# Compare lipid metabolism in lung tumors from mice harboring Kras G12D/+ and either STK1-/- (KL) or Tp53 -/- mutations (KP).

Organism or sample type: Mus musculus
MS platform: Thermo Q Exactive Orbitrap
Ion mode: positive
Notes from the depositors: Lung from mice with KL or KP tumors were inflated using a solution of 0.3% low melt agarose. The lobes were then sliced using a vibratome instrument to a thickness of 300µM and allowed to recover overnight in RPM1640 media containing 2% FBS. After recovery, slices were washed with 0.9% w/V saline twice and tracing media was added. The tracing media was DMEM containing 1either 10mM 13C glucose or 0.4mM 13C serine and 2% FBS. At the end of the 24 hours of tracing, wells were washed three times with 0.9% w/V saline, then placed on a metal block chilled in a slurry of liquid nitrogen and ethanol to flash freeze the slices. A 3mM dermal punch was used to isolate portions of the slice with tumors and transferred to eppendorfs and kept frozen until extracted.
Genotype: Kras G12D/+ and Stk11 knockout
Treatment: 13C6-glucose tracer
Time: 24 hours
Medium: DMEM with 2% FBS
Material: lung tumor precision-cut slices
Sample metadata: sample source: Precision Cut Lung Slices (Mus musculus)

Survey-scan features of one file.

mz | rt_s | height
522.355 | 443 | 3.5e7
454.293 | 446 | 1.1e8
518.321 | 446 | 3.6e7
457.303 | 446 | 3.4e7
522.356 | 455 | 2.5e8
525.364 | 455 | 5.8e7
544.337 | 455 | 2.6e7
480.309 | 460 | 3.6e7
650.439 | 460 | 2.9e7
420.332 | 461 | 1.8e7
704.447 | 462 | 1.7e7
518.322 | 462 | 3.0e7
351.250 | 463 | 4.1e7
329.268 | 463 | 2.8e7
354.260 | 463 | 2.5e7
332.278 | 463 | 1.7e7
388.302 | 466 | 2.7e7
366.320 | 466 | 1.6e7
502.327 | 467 | 3.7e7
480.345 | 468 | 1.5e8
482.360 | 469 | 1.7e8
515.387 | 469 | 3.5e7
504.342 | 469 | 3.4e7
510.355 | 469 | 1.6e7
438.298 | 475 | 2.6e8
440.312 | 476 | 4.2e7
524.371 | 486 | 5.8e7
637.305 | 487 | 1.4e8
654.332 | 487 | 1.1e8
1047.735 | 499 | 2.1e7
524.371 | 499 | 3.4e8
546.353 | 499 | 5.9e7
527.380 | 499 | 4.7e7
678.471 | 516 | 1.5e7
543.418 | 528 | 1.5e7
655.585 | 548 | 2.3e7
521.456 | 607 | 1.4e7
920.769 | 614 | 1.4e7
675.675 | 618 | 1.9e8
547.471 | 618 | 3.4e7
736.511 | 618 | 1.4e7
884.542 | 619 | 2.0e7
849.505 | 619 | 1.8e7
801.506 | 622 | 1.5e7
585.240 | 623 | 1.5e7
573.487 | 627 | 7.3e7
762.527 | 627 | 4.2e7
745.501 | 627 | 2.2e7
597.487 | 627 | 1.3e7
712.512 | 632 | 2.3e7
695.485 | 632 | 1.5e7
523.472 | 632 | 9.5e7
526.482 | 632 | 2.5e7
788.542 | 636 | 4.2e7
771.516 | 636 | 2.0e7
549.487 | 639 | 5.0e8
738.527 | 639 | 1.5e8
721.500 | 639 | 9.2e7
552.496 | 639 | 7.2e7
700.490 | 639 | 3.6e7
1441.994 | 639 | 2.6e7
744.547 | 639 | 1.8e7
900.558 | 641 | 1.3e8
883.532 | 641 | 8.3e7
676.490 | 641 | 1.7e7
876.559 | 643 | 5.5e7
835.532 | 643 | 3.4e7
852.558 | 643 | 3.2e7
879.568 | 643 | 1.8e7
862.542 | 643 | 1.5e7
859.532 | 644 | 4.7e7
602.512 | 644 | 3.2e7
626.512 | 645 | 2.3e7
623.502 | 645 | 2.0e8
705.516 | 645 | 1.6e7
808.511 | 645 | 1.4e7
818.562 | 646 | 1.5e7
812.542 | 646 | 1.4e8
795.516 | 646 | 6.1e7
784.511 | 647 | 1.5e7
575.503 | 648 | 6.1e8
765.546 | 648 | 1.2e8
579.516 | 648 | 2.1e7
1542.025 | 648 | 1.8e7
1494.026 | 648 | 3.5e7
753.536 | 648 | 1.3e7
770.563 | 649 | 2.2e7
1518.026 | 649 | 1.8e7
764.543 | 649 | 2.7e8
599.503 | 649 | 1.6e8
747.516 | 649 | 1.5e8
788.543 | 649 | 9.6e7
578.512 | 649 | 6.2e7
577.509 | 649 | 5.8e7
771.516 | 649 | 5.0e7
766.549 | 649 | 3.1e7
794.562 | 649 | 1.3e7
702.506 | 651 | 4.2e7
902.574 | 651 | 2.6e7
885.548 | 651 | 1.7e7
717.553 | 651 | 1.6e7
878.575 | 651 | 1.3e7
608.464 | 653 | 1.5e7
844.738 | 654 | 3.5e7
894.753 | 654 | 1.8e7
886.579 | 655 | 3.0e7
1227.757 | 655 | 2.7e7
838.558 | 655 | 1.3e7
563.503 | 656 | 1.4e7
726.506 | 656 | 2.9e7
675.543 | 657 | 1.1e8
625.518 | 657 | 9.1e7
797.532 | 657 | 3.0e7
601.518 | 657 | 1.8e8
790.558 | 657 | 1.1e8
814.558 | 657 | 6.6e7
773.532 | 657 | 5.0e7
869.553 | 659 | 9.2e7
609.523 | 659 | 7.9e7
691.549 | 660 | 9.6e7
686.532 | 660 | 5.4e7
1356.005 | 660 | 2.3e7
678.506 | 661 | 1.1e9
681.516 | 661 | 2.1e8
689.542 | 661 | 9.5e7
687.536 | 661 | 7.3e7
688.539 | 661 | 7.0e7
690.546 | 661 | 6.9e7
695.562 | 661 | 4.9e7
699.576 | 661 | 3.9e7
703.589 | 661 | 3.2e7
845.553 | 661 | 5.2e7
685.529 | 661 | 4.3e7
684.526 | 661 | 3.6e7
585.523 | 662 | 4.8e7
752.521 | 662 | 1.7e7
551.503 | 663 | 2.7e8
740.543 | 663 | 6.4e7
723.516 | 663 | 3.8e7
746.563 | 663 | 2.2e7
566.553 | 663 | 1.9e7
568.560 | 663 | 1.5e7
554.513 | 664 | 9.0e7
613.271 | 664 | 2.2e7
564.546 | 664 | 1.8e7
837.548 | 665 | 1.8e7
854.574 | 665 | 1.7e7
728.521 | 666 | 3.9e7
701.559 | 667 | 5.0e8
710.614 | 667 | 6.6e7
871.569 | 667 | 1.8e7
611.539 | 667 | 1.6e7
580.528 | 669 | 7.6e7
577.519 | 670 | 5.6e8
766.558 | 670 | 1.9e8
749.532 | 670 | 1.0e8
1453.047 | 670 | 4.8e7
772.578 | 670 | 2.2e7
1498.057 | 670 | 2.2e7
717.565 | 670 | 4.4e7
715.558 | 671 | 4.0e7
1408.037 | 671 | 3.4e7
704.522 | 671 | 1.5e9
707.531 | 671 | 2.1e8
716.561 | 671 | 3.0e7
713.551 | 671 | 3.0e7
711.544 | 671 | 1.8e7
762.527 | 672 | 3.3e7
712.548 | 672 | 2.3e7
721.578 | 672 | 1.6e7
714.554 | 672 | 2.8e7
651.534 | 673 | 6.9e7
928.590 | 673 | 5.5e7
911.564 | 673 | 3.2e7
728.522 | 676 | 4.4e8
904.590 | 676 | 1.1e8
887.564 | 676 | 7.8e7
689.559 | 676 | 5.8e7
630.544 | 676 | 4.0e7
907.600 | 676 | 2.6e7
880.590 | 676 | 2.3e7
890.574 | 676 | 2.0e7
863.564 | 676 | 1.9e7
627.534 | 676 | 1.8e8
603.534 | 676 | 1.3e8
606.544 | 676 | 1.8e7
719.570 | 677 | 9.1e7
778.537 | 678 | 2.8e8
781.547 | 678 | 4.0e7
836.543 | 679 | 7.4e7
692.522 | 679 | 1.7e8
695.532 | 679 | 2.7e7
840.574 | 679 | 1.8e7
862.624 | 680 | 1.7e7
730.538 | 681 | 1.4e9
754.537 | 681 | 3.3e8
812.543 | 681 | 9.9e7
757.547 | 681 | 6.6e7
792.574 | 681 | 4.5e7
788.543 | 681 | 3.5e7
816.574 | 681 | 2.4e7
775.548 | 681 | 2.3e7
733.547 | 681 | 2.5e8
1460.068 | 681 | 4.4e7
741.574 | 681 | 2.5e7
1484.068 | 681 | 2.0e7
739.567 | 681 | 1.9e7
743.581 | 682 | 2.9e7
716.522 | 682 | 1.7e7
664.527 | 684 | 7.6e7
688.491 | 684 | 2.6e7
712.491 | 684 | 1.3e7
1534.084 | 685 | 1.4e7
896.770 | 685 | 1.6e7
804.553 | 686 | 3.1e8
820.738 | 687 | 2.5e7
629.550 | 688 | 1.5e7
780.553 | 688 | 3.2e8
718.538 | 688 | 2.4e8
783.563 | 688 | 6.9e7
721.548 | 688 | 2.6e7
723.569 | 689 | 2.8e7
762.506 | 689 | 2.6e7
756.553 | 689 | 5.8e8
759.563 | 689 | 1.2e8
878.569 | 689 | 2.6e7
1512.097 | 689 | 1.7e7
1536.096 | 689 | 1.3e7
1459.121 | 691 | 5.1e7
1433.105 | 691 | 1.5e7
703.575 | 691 | 2.6e9
1406.142 | 691 | 1.2e8
690.543 | 691 | 3.9e7
738.506 | 691 | 3.3e7
1483.121 | 691 | 1.6e7
854.569 | 692 | 3.1e7
714.505 | 692 | 2.0e7
1409.105 | 693 | 1.0e8
1463.087 | 693 | 1.7e7
830.569 | 693 | 2.4e7
734.631 | 694 | 1.5e7
1486.084 | 694 | 2.2e7
714.563 | 695 | 7.8e7
725.600 | 695 | 4.1e7
709.547 | 695 | 4.0e8
1412.068 | 695 | 4.0e8
719.580 | 695 | 1.3e8
715.567 | 695 | 8.7e7
712.557 | 695 | 5.6e7
706.538 | 696 | 2.9e9
718.577 | 696 | 1.1e8
716.570 | 696 | 1.0e8
713.560 | 696 | 4.9e7
729.614 | 696 | 4.8e7
733.627 | 696 | 4.0e7
735.634 | 696 | 2.5e7
717.574 | 696 | 1.3e8
723.594 | 696 | 7.4e7
768.553 | 698 | 1.4e7
744.553 | 699 | 2.9e7
1462.084 | 699 | 1.9e7
756.553 | 699 | 1.3e8
806.569 | 699 | 4.4e7
764.558 | 699 | 2.2e7
809.579 | 699 | 1.4e7
738.506 | 699 | 1.4e7
641.302 | 699 | 1.3e7
782.569 | 700 | 1.2e8
790.558 | 700 | 2.8e7
605.550 | 700 | 2.2e7
785.579 | 700 | 2.0e7
1488.098 | 700 | 1.9e7
738.645 | 700 | 1.4e7
729.590 | 700 | 1.3e7
1438.084 | 700 | 1.4e8
740.558 | 700 | 3.7e7
696.496 | 701 | 1.5e7
743.589 | 702 | 3.1e7
1469.116 | 703 | 4.9e7
747.602 | 703 | 4.0e7
1476.139 | 703 | 1.9e7
1481.156 | 703 | 1.8e7
1470.119 | 704 | 2.5e7
1477.143 | 704 | 2.4e7
1437.137 | 704 | 1.9e7
1464.099 | 705 | 8.0e8
705.590 | 706 | 1.3e8
741.582 | 706 | 1.8e7
1422.052 | 706 | 1.5e7
732.553 | 706 | 4.4e9
745.596 | 706 | 4.3e7
744.592 | 706 | 3.2e7
749.609 | 706 | 2.7e7
742.585 | 706 | 2.4e7
740.579 | 706 | 1.5e7
690.506 | 707 | 4.7e7
766.574 | 708 | 1.8e7
1538.115 | 708 | 2.1e8
806.569 | 709 | 2.1e9
809.578 | 709 | 3.3e8
819.611 | 709 | 2.0e7
1612.130 | 710 | 9.8e7
817.605 | 710 | 1.4e7
1526.114 | 710 | 2.2e7
1452.099 | 710 | 1.5e7
720.553 | 711 | 2.2e8
1588.130 | 711 | 9.4e7
1514.115 | 711 | 5.8e7
723.563 | 711 | 3.0e7
1490.115 | 711 | 3.3e7
782.569 | 712 | 1.4e9
785.578 | 712 | 3.0e8
1564.131 | 712 | 1.3e8
1502.115 | 712 | 2.5e7
795.612 | 712 | 1.4e7
1478.115 | 712 | 2.1e7
797.619 | 713 | 1.6e7
1540.130 | 713 | 1.8e8
764.521 | 713 | 5.7e7
767.531 | 713 | 3.1e7
1516.130 | 714 | 1.3e8
690.543 | 714 | 6.2e7
769.605 | 714 | 1.8e7
758.569 | 714 | 1.5e9
761.578 | 714 | 3.2e8
771.612 | 714 | 2.6e7
775.626 | 715 | 2.2e7
770.609 | 715 | 1.5e7
1498.083 | 715 | 2.6e7
1522.084 | 715 | 1.5e7
1450.120 | 716 | 3.2e7
722.511 | 716 | 2.2e7
1474.121 | 716 | 1.6e7
740.522 | 717 | 2.3e8
743.532 | 717 | 6.8e7
832.584 | 717 | 4.4e7
692.558 | 717 | 3.6e8
716.522 | 718 | 1.5e8
719.532 | 718 | 3.3e7
811.594 | 719 | 9.2e7
724.528 | 719 | 1.4e7
808.584 | 719 | 3.6e8
790.538 | 719 | 3.6e7
749.579 | 720 | 2.3e7
751.601 | 720 | 2.2e7
746.569 | 721 | 2.1e8
784.584 | 721 | 3.8e8
787.594 | 721 | 7.6e7
716.559 | 722 | 2.7e8
766.538 | 722 | 1.2e8
769.548 | 722 | 2.9e7
788.598 | 723 | 2.9e7
870.754 | 723 | 1.4e7
742.538 | 723 | 6.6e7
1502.150 | 723 | 1.7e7
718.574 | 724 | 6.4e8
731.606 | 724 | 8.6e7
674.511 | 724 | 7.4e7
1436.140 | 724 | 1.4e7
790.573 | 724 | 2.6e8
1452.136 | 725 | 6.2e7
1524.134 | 725 | 2.5e7
1518.144 | 725 | 2.5e7
520.508 | 725 | 1.8e7
734.569 | 726 | 2.5e9
737.578 | 726 | 4.9e8
736.575 | 726 | 3.1e8
747.612 | 726 | 8.3e7
748.615 | 726 | 6.7e7
744.602 | 726 | 6.2e7
751.625 | 726 | 6.1e7
750.621 | 726 | 4.7e7
761.659 | 726 | 3.5e7
753.632 | 726 | 3.3e7
765.672 | 726 | 1.6e7
745.605 | 726 | 6.7e7
757.645 | 727 | 2.9e7
735.572 | 727 | 1.1e9
1468.131 | 727 | 5.4e8
749.618 | 727 | 8.3e7
746.608 | 727 | 7.4e7
739.584 | 727 | 4.9e7
743.598 | 727 | 4.1e7
742.595 | 727 | 3.8e7
752.628 | 727 | 2.4e7
1482.089 | 730 | 5.1e7
1500.135 | 730 | 4.2e7
748.526 | 730 | 2.0e8
766.573 | 730 | 1.3e8
1526.150 | 730 | 2.9e7
792.589 | 732 | 1.5e8
1458.090 | 732 | 5.4e7
742.574 | 732 | 5.0e7
1472.049 | 732 | 1.4e7
1502.150 | 733 | 4.4e7
706.574 | 733 | 1.9e7
724.528 | 733 | 5.3e8
1448.048 | 733 | 3.2e7
768.589 | 734 | 4.7e8
1494.148 | 734 | 7.6e7
